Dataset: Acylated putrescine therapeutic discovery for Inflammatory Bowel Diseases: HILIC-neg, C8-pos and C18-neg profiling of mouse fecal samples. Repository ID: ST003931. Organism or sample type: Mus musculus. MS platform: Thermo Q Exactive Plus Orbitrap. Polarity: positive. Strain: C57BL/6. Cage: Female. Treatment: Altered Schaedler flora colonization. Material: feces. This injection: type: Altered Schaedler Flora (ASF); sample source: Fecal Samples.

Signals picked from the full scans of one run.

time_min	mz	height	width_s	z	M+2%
7.37	712.190	1.1e6	7	3	-
7.38	897.668	1.1e6	8	2	-
7.38	552.428	1.0e6	5	1	-
7.38	650.358	7.0e5	5	2	-
7.38	549.408	5.1e5	11	-	-
7.38	538.401	4.6e5	7	-	-
7.38	527.394	3.7e5	7	2	-
7.38	366.139	7.9e5	4	-	-
7.38	608.195	5.2e5	8	2	-
7.38	605.459	5.0e5	8	-	-
7.38	538.651	4.3e5	9	-	-
7.38	570.439	4.2e5	6	-	-
7.38	527.645	3.9e5	6	-	-
7.39	607.944	4.4e5	7	-	-
7.39	597.188	6.9e5	7	-	-
7.39	898.671	6.4e5	9	-	-
7.40	604.456	1.7e6	10	-	-
7.40	431.352	7.1e5	4	-	-
7.40	804.914	5.0e5	7	-	-
7.40	597.438	4.7e5	6	-	-
7.40	354.373	3.5e5	4	-	-
7.40	577.482	3.4e5	5	1	-
7.40	697.180	1.3e6	8	3	-
7.40	566.418	7.7e5	3	-	-
7.41	645.472	1.4e6	4	1	15
7.41	790.573	4.9e5	7	-	-
7.41	698.183	4.7e5	8	-	-
7.41	805.249	3.6e5	7	-	-
7.41	682.839	1.5e6	8	1	-
7.41	789.905	4.8e5	7	1	-
7.41	596.937	4.3e5	9	-	-
7.41	453.351	4.1e5	3	1	-
7.42	804.580	3.5e5	8	-	-
7.42	516.638	3.1e5	8	-	-
7.42	585.931	5.3e5	7	-	-
7.42	776.232	3.5e5	7	-	-
7.42	720.561	3.2e5	3	1	-
7.43	682.505	1.4e6	8	1	-
7.43	668.498	9.6e5	8	-	-
7.43	683.174	9.1e5	9	-	-
7.43	790.239	6.3e5	7	-	-
7.43	704.582	4.9e5	4	-	-
7.43	742.544	3.7e5	4	1	-
7.43	608.444	3.4e5	8	-	-
7.43	586.181	6.6e5	6	-	-
7.44	775.229	6.3e5	7	3	-
7.44	668.833	4.4e5	9	-	-
7.44	650.535	1.0e6	11	1	14
7.44	579.438	3.7e5	11	-	-
7.44	992.727	3.1e5	9	2	-
7.44	668.164	1.6e6	9	-	-
7.44	760.553	8.2e5	7	1	-
7.44	736.696	5.8e5	3	1	15
7.44	797.717	5.5e5	3	1	23
7.44	586.432	5.2e5	8	-	-
7.44	970.714	4.1e5	9	2	-
7.45	430.404	7.8e5	4	-	-
7.46	574.924	4.8e5	9	-	-
7.46	655.724	3.8e5	7	-	-
7.46	667.829	1.5e6	8	-	-
7.46	653.154	1.4e6	9	3	-
7.46	839.531	6.5e5	4	1	21
7.46	631.493	4.9e5	5	-	-
7.46	564.419	3.7e5	3	-	-
7.46	648.520	3.3e5	6	1	-
7.47	760.888	9.6e5	8	-	-
7.47	861.512	8.6e5	4	1	18
7.47	821.519	5.4e5	4	-	-
7.47	575.426	5.2e5	7	-	-
7.47	655.975	3.2e5	9	-	-
7.48	1099.710	8.0e5	4	-	-
7.48	575.175	6.5e5	7	2	-
7.48	655.492	6.3e5	9	-	-
7.48	761.222	6.1e5	8	-	-
7.48	644.718	4.7e5	7	-	-
7.48	654.157	4.4e5	9	-	-
7.48	653.823	1.1e6	8	-	-
7.48	553.390	9.3e5	4	1	-
7.48	745.878	8.8e5	8	-	-
7.48	564.168	8.0e5	6	2	-
7.49	471.383	4.3e5	4	1	-
7.49	644.467	3.7e5	5	2	-
7.49	746.213	1.1e6	9	3	-
7.49	563.917	5.5e5	8	-	-
7.50	731.203	1.2e6	6	3	-
7.50	622.454	5.7e5	6	-	-
7.50	948.701	5.2e5	6	2	-
7.50	1058.683	4.6e5	4	1	-
7.50	746.881	4.4e5	7	-	-
7.50	823.927	3.7e5	7	3	-
7.50	656.495	3.2e5	8	-	-
7.51	580.577	4.8e5	4	1	-
7.51	638.813	1.4e6	10	3	-
7.51	731.872	1.0e6	7	-	-
7.51	542.406	3.7e5	6	-	-
7.52	564.431	1.2e6	4	1	-
7.52	405.373	1.0e6	5	1	-
7.52	633.711	6.0e5	7	2	-
7.52	657.593	5.8e5	4	1	-
7.52	569.385	5.5e5	4	1	-
7.52	633.460	5.2e5	3	2	-
7.52	824.596	3.7e5	7	-	-
7.52	717.531	5.5e5	6	-	-
7.52	732.206	4.6e5	8	-	-
7.52	638.479	1.5e6	9	1	-
7.52	451.376	1.1e6	4	1	-
7.53	429.394	7.1e5	3	1	-
7.53	615.498	6.7e5	8	1	-
7.53	552.911	5.4e5	8	2	-
7.53	702.186	1.6e6	9	-	-
7.53	402.394	1.4e6	3	1	-
7.53	927.190	9.4e5	10	1	-
7.53	407.350	7.8e5	3	-	-
7.53	622.705	6.9e5	7	2	-
7.53	553.162	6.3e5	7	-	-
7.53	622.955	5.4e5	6	-	-
7.53	442.404	5.0e5	5	1	50
7.53	395.367	4.0e5	4	-	-
7.53	748.696	3.5e5	3	1	-
7.54	716.527	1.4e6	8	3	-
7.54	444.420	1.1e6	4	1	87
7.54	449.375	9.7e5	4	1	-
7.54	427.378	5.8e5	5	1	-
7.54	611.447	5.2e5	7	2	-
7.55	542.155	6.4e5	7	2	-
7.55	541.904	5.4e5	7	-	-
7.55	884.543	3.8e5	4	1	-
7.56	568.427	1.5e6	6	-	-
7.56	665.523	1.5e6	8	1	-
7.56	591.417	1.1e6	6	1	-
7.56	567.420	1.1e6	7	-	-
7.56	611.698	9.3e5	5	-	-
7.56	653.454	8.2e5	5	1	-
7.56	530.898	4.8e5	7	-	-
7.56	926.688	9.5e5	9	1	-
7.56	795.245	6.4e5	8	-	-
7.56	600.692	7.7e5	7	-	-
7.56	809.252	4.3e5	8	3	-
7.57	701.852	1.4e6	9	1	-
7.57	600.942	5.2e5	8	-	-
7.57	795.580	3.2e5	7	-	-
7.57	732.514	3.3e5	6	1	-
7.57	670.235	3.1e5	8	-	-
7.58	687.177	1.5e6	9	-	-
7.58	687.846	1.1e6	9	-	-
7.58	702.522	9.9e5	9	-	-
7.58	780.570	6.3e5	8	-	-
7.58	589.435	5.8e5	8	-	-
7.58	531.149	4.6e5	7	-	-
7.58	1043.761	3.2e5	5	1	-
7.58	780.904	3.1e5	9	-	-
7.58	520.142	4.0e5	7	-	-
7.58	1021.749	3.4e5	8	2	-
7.59	626.536	9.4e5	6	1	-
7.59	794.577	5.9e5	7	3	-
7.59	687.511	1.8e6	9	1	-
7.59	631.491	1.6e6	4	1	9
7.59	780.236	9.9e5	8	1	-
7.60	688.180	5.3e5	9	-	-
7.60	578.930	4.7e5	9	-	-
7.60	589.685	8.4e5	7	2	-
7.60	658.978	3.4e5	6	-	-
7.61	589.936	5.7e5	8	-	-
7.62	779.901	6.8e5	8	-	-
7.62	578.428	6.4e5	10	-	-
7.62	641.353	5.3e5	4	2	-
7.62	278.245	3.5e5	63	-	-
7.63	765.560	1.0e6	8	3	-
7.63	458.399	6.6e5	4	1	-
7.63	409.344	4.5e5	4	1	-
7.63	999.736	3.6e5	7	2	-
7.63	672.501	1.6e6	10	3	-
7.63	544.509	1.2e6	3	1	9
7.63	658.829	4.8e5	9	-	-
7.63	366.139	3.6e5	5	-	-
7.63	610.380	3.4e5	3	-	-
7.64	578.679	8.1e5	9	-	-
7.64	487.379	5.2e5	4	1	-
7.64	387.362	4.6e5	3	1	-
7.64	659.228	4.5e5	8	-	-
7.65	765.226	1.1e6	7	-	-
7.65	751.219	9.4e5	8	-	-
7.65	395.367	5.1e5	4	1	-
7.65	647.971	4.5e5	8	2	-
7.65	978.224	4.5e5	9	1	-
7.65	579.180	3.1e5	7	-	-
7.65	736.878	5.3e5	7	-	-
7.65	648.222	5.2e5	7	2	-
7.65	858.285	3.2e5	7	-	-
7.66	750.550	1.2e6	7	-	-
7.66	658.495	1.1e6	9	-	-
7.66	383.367	1.1e6	3	1	-
7.66	956.210	8.8e5	10	-	-
7.66	567.672	7.0e5	9	-	-
7.66	640.588	5.1e5	4	1	-
7.66	567.923	5.7e5	9	-	-
7.66	591.498	3.6e5	7	-	-
7.67	637.215	6.8e5	7	-	-
7.67	636.965	5.5e5	5	2	-
7.67	751.553	4.8e5	7	-	-
7.68	657.826	1.8e6	9	3	-
7.68	750.885	1.3e6	9	-	-
7.68	977.722	4.5e5	8	1	-
7.68	829.268	4.1e5	7	-	-
7.68	735.875	1.4e6	7	3	-
7.68	401.399	1.1e6	3	1	-
7.68	955.709	8.9e5	8	-	-
7.68	556.666	7.7e5	8	-	-
7.68	626.209	7.6e5	7	2	-
7.68	556.916	5.1e5	7	-	-
7.68	636.460	4.1e5	6	-	-
7.68	418.425	1.2e6	3	1	-
7.69	423.381	1.5e6	3	1	-
7.69	572.525	1.0e6	5	1	-
7.69	644.154	9.5e5	9	-	-
7.69	556.530	3.8e5	5	-	-
7.69	564.496	3.5e5	7	1	-
7.69	625.958	7.2e5	7	2	-
7.69	556.415	5.8e5	8	-	-
7.69	828.599	4.8e5	6	-	-
7.70	721.199	1.7e6	7	-	-
7.70	814.258	6.7e5	6	3	-
7.70	368.388	1.6e6	4	1	-
7.70	431.352	8.6e5	5	1	-
7.70	438.346	3.7e5	4	-	-
7.71	545.408	7.0e5	5	2	-
7.71	956.712	6.0e5	8	-	-
7.71	397.346	3.7e5	3	-	-
7.71	684.996	3.3e5	5	-	-
7.71	957.214	3.1e5	6	-	-
7.71	415.357	1.2e6	4	-	-
7.71	721.868	1.2e6	8	-	-
7.71	615.453	7.6e5	6	-	-
7.71	828.933	6.0e5	7	1	-
7.72	686.475	1.4e6	4	1	10
7.72	615.202	9.7e5	8	-	-
7.72	1081.699	9.4e5	4	1	22
7.72	722.202	6.6e5	8	-	-
7.72	737.581	4.7e5	4	1	-
7.72	684.745	4.0e5	3	-	-
7.72	695.751	3.5e5	5	-	-
7.72	604.195	1.1e6	7	-	-
7.72	675.543	1.0e6	4	1	-
7.72	750.712	8.7e5	4	1	-
7.72	1040.672	7.3e5	4	1	25
7.72	451.334	6.4e5	4	-	-
7.72	545.659	5.7e5	7	-	-
7.72	813.923	5.4e5	7	-	-
7.73	847.730	8.2e5	3	1	25
7.73	707.527	7.0e5	6	-	-
7.73	674.474	6.7e5	5	1	-
7.73	447.383	4.7e5	5	1	-
7.73	604.697	3.8e5	5	-	-
7.73	443.409	3.4e5	3	-	-
7.73	721.534	1.7e6	9	-	-
7.73	603.945	7.5e5	7	-	-
7.73	614.951	7.0e5	6	1	-
7.73	799.916	6.8e5	7	-	-
7.73	534.652	7.3e5	6	-	-
7.73	648.442	6.7e5	5	-	-
7.73	615.704	3.4e5	7	-	-
7.74	706.524	1.6e6	9	-	-
7.74	707.193	1.2e6	9	-	-
7.74	542.514	7.7e5	6	1	-
7.74	662.732	5.3e5	8	2	-
7.74	534.402	5.3e5	7	2	-
7.74	785.241	7.9e5	10	-	-
7.74	812.566	7.8e5	4	-	-
7.74	604.446	7.7e5	6	-	-
7.74	673.739	4.8e5	6	-	-
7.75	593.189	9.9e5	8	2	-
7.75	673.989	3.5e5	5	-	-
7.76	799.248	6.5e5	8	3	-
7.76	813.569	3.7e5	3	-	-
7.76	800.251	3.5e5	7	-	-
7.76	592.938	7.9e5	7	2	-
7.76	427.415	6.1e5	3	1	-
7.76	662.983	4.9e5	8	-	-
7.76	582.684	4.2e5	6	-	-
7.77	449.396	1.5e6	4	1	-
7.77	444.441	8.7e5	4	1	-
7.77	581.932	7.1e5	8	-	-
7.77	502.446	4.5e5	4	1	-
7.77	785.576	4.4e5	8	-	-
7.77	589.447	8.3e5	4	1	-
7.77	784.573	7.7e5	9	3	-
7.77	507.402	4.4e5	4	1	-
7.77	1028.756	3.7e5	5	2	-
7.77	691.848	1.7e6	8	3	-
7.77	627.494	6.4e5	6	1	-
7.77	523.646	4.2e5	8	2	-
7.77	523.395	3.2e5	8	-	-
7.78	769.897	9.7e5	9	3	-
7.78	582.183	9.1e5	8	-	-
7.78	651.977	4.9e5	7	-	-
7.79	582.433	6.8e5	7	-	-
7.79	651.726	6.6e5	7	2	-
7.79	1006.743	3.7e5	9	2	-
7.80	878.620	5.9e5	5	-	-
7.81	571.176	9.8e5	8	-	-
7.81	770.901	4.9e5	7	-	-
7.81	746.530	3.8e5	5	-	-
7.81	961.586	3.1e5	4	1	-
7.81	677.173	1.7e6	10	-	-
7.81	640.468	5.8e5	6	-	-
7.81	862.956	3.4e5	6	-	-
7.81	755.222	1.1e6	9	3	-
7.81	571.427	7.6e5	6	-	-
7.81	756.225	5.6e5	8	-	-
7.81	879.623	3.3e5	5	-	-
7.83	755.891	1.1e6	8	-	-
7.83	847.946	3.2e5	7	3	-
7.83	449.375	6.7e5	10	1	-
7.83	718.583	6.5e5	3	1	-
7.83	560.421	5.8e5	6	-	-
7.84	640.719	7.0e5	9	2	-
7.84	663.835	3.9e5	9	-	-
7.84	629.713	9.3e5	7	2	-
7.84	560.170	8.0e5	7	-	-
7.84	984.730	7.4e5	8	2	-
7.84	570.925	7.0e5	7	-	-
7.84	833.271	4.5e5	7	3	-
7.84	475.378	4.1e5	4	1	-
7.84	474.452	3.9e5	4	-	-
7.84	819.599	3.3e5	7	-	-
7.85	581.454	1.1e6	9	-	-
7.85	409.383	8.5e5	9	1	-
7.85	818.930	8.2e5	7	-	-
7.85	618.957	7.0e5	7	-	-
7.85	629.461	5.7e5	7	2	-
7.85	548.912	5.0e5	8	-	-
7.85	425.399	4.9e5	5	-	-
7.85	740.545	1.4e6	10	3	-
7.85	663.502	8.8e5	10	-	-
7.85	549.163	6.4e5	9	-	-
7.85	655.491	6.2e5	3	1	-
7.85	640.970	5.1e5	7	-	-
7.85	619.208	4.1e5	7	-	-
7.85	726.505	3.1e5	4	-	-
7.85	717.526	9.8e5	7	-	-
7.85	559.919	6.2e5	8	-	-
7.85	560.671	3.9e5	3	-	-
7.86	819.264	5.9e5	8	-	-
7.87	594.507	7.0e5	4	1	-
7.87	582.457	4.4e5	9	-	-
7.87	712.514	4.1e5	5	1	-
7.87	510.488	5.8e5	4	1	-
7.87	549.414	5.0e5	6	-	-
7.88	650.535	1.1e6	5	1	-
7.88	538.156	4.8e5	9	-	-
7.88	723.503	3.8e5	5	1	-
7.88	492.477	3.2e5	4	-	-
7.88	618.455	7.1e5	6	1	-
7.88	537.906	4.4e5	10	-	-
7.88	652.551	3.6e5	6	1	-
7.89	725.871	1.5e6	8	3	-
7.89	607.449	8.5e5	8	-	-
7.89	701.559	6.2e5	4	1	-
7.89	702.524	5.6e5	4	1	-
7.89	423.360	5.6e5	4	1	-
7.89	738.505	5.5e5	5	-	-
7.89	608.201	4.6e5	6	-	-
7.89	618.706	9.1e5	7	-	-
7.89	572.525	7.9e5	5	1	-
7.89	706.598	7.1e5	4	1	16
7.89	818.595	6.8e5	6	-	-
7.89	401.378	6.7e5	4	1	-
7.89	677.242	4.8e5	7	-	-
7.89	665.985	4.3e5	7	2	-
7.89	804.923	3.9e5	7	-	-
7.89	688.249	3.9e5	6	2	-
7.89	617.514	3.8e5	4	1	-
7.89	712.489	1.6e6	3	1	-
7.89	712.199	7.3e5	9	-	-
7.89	743.567	3.6e5	3	-	-
7.89	1057.778	3.4e5	6	1	-
7.90	804.588	6.9e5	7	-	-
7.90	538.407	3.1e5	9	-	-
7.91	607.700	1.1e6	8	-	-
7.91	538.519	5.9e5	4	-	-
7.91	437.375	5.3e5	5	-	-
7.91	701.606	4.8e5	3	1	-
7.91	1083.715	3.7e5	3	1	-
7.91	711.196	1.8e6	9	3	-
7.91	453.370	1.5e6	4	1	-
7.91	789.245	1.0e6	7	3	-
7.91	452.362	1.0e6	6	-	-
7.91	523.472	9.9e5	3	1	-
7.91	607.950	7.2e5	9	-	-
7.91	481.382	6.9e5	3	1	22
7.91	790.248	5.7e5	7	-	-
7.91	554.514	4.4e5	7	1	-
7.92	711.865	1.5e6	9	-	-
7.92	596.693	1.1e6	8	-	-
7.92	559.472	9.3e5	5	1	-
7.92	596.442	8.1e5	9	1	-
7.92	602.512	5.4e5	4	1	-
7.92	469.344	3.3e5	5	-	-
7.92	1035.764	3.2e5	7	2	-
7.92	803.920	8.0e5	9	3	-
